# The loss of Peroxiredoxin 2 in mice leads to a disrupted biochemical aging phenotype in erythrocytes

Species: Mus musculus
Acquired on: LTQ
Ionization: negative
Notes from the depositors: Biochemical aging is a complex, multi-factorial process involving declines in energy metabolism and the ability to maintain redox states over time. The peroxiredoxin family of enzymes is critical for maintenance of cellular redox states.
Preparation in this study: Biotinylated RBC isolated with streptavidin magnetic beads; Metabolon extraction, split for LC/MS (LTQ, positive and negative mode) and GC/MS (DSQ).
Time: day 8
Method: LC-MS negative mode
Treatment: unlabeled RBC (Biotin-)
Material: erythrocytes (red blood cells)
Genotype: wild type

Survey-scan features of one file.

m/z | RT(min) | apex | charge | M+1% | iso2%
274.3 | 3.81 | 1.9e3 | - | - | -
601.6 | 3.81 | 1.8e3 | - | - | -
549.3 | 3.81 | 1.6e3 | - | - | -
633.1 | 3.81 | 1.4e3 | - | - | -
462.8 | 3.81 | 1.4e3 | - | - | -
286.8 | 3.82 | 1.9e3 | - | - | -
403.1 | 3.82 | 1.7e3 | - | - | -
390.9 | 3.82 | 1.5e3 | - | - | -
388.7 | 3.82 | 1.4e3 | - | - | -
144.4 | 3.83 | 6.7e3 | - | - | -
372.7 | 3.83 | 3.9e3 | - | - | -
338.4 | 3.83 | 2.6e3 | - | - | -
329.4 | 3.83 | 2.6e3 | - | - | -
509.8 | 3.83 | 1.9e3 | - | - | -
353.4 | 3.83 | 1.8e3 | - | - | -
292.3 | 3.83 | 1.5e3 | - | - | -
634.6 | 3.83 | 1.4e3 | - | - | -
356.7 | 3.83 | 4.0e3 | - | - | -
326.2 | 3.83 | 1.6e3 | - | - | -
431.5 | 3.83 | 1.5e3 | - | - | -
387.2 | 3.83 | 1.4e3 | - | - | -
273.0 | 3.84 | 2.2e3 | - | - | -
330.3 | 3.85 | 2.8e3 | - | - | -
309.2 | 3.85 | 2.3e3 | - | - | -
417.9 | 3.85 | 2.1e3 | - | - | -
314.3 | 3.85 | 2.0e3 | - | - | -
584.3 | 3.85 | 1.5e3 | - | - | -
374.0 | 3.85 | 1.5e3 | - | - | -
340.7 | 3.85 | 1.5e3 | - | - | -
266.3 | 3.85 | 1.4e3 | - | - | -
572.3 | 3.85 | 1.4e3 | - | - | -
690.9 | 3.85 | 1.4e3 | - | - | -
313.1 | 3.86 | 5.0e3 | - | - | -
288.5 | 3.86 | 1.7e3 | - | - | -
250.3 | 3.87 | 3.9e3 | - | - | -
328.8 | 3.87 | 3.6e3 | - | - | -
341.3 | 3.87 | 1.7e3 | - | - | -
428.1 | 3.87 | 1.4e3 | - | - | -
479.5 | 3.87 | 1.4e3 | - | - | -
162.2 | 3.87 | 3.8e3 | - | - | -
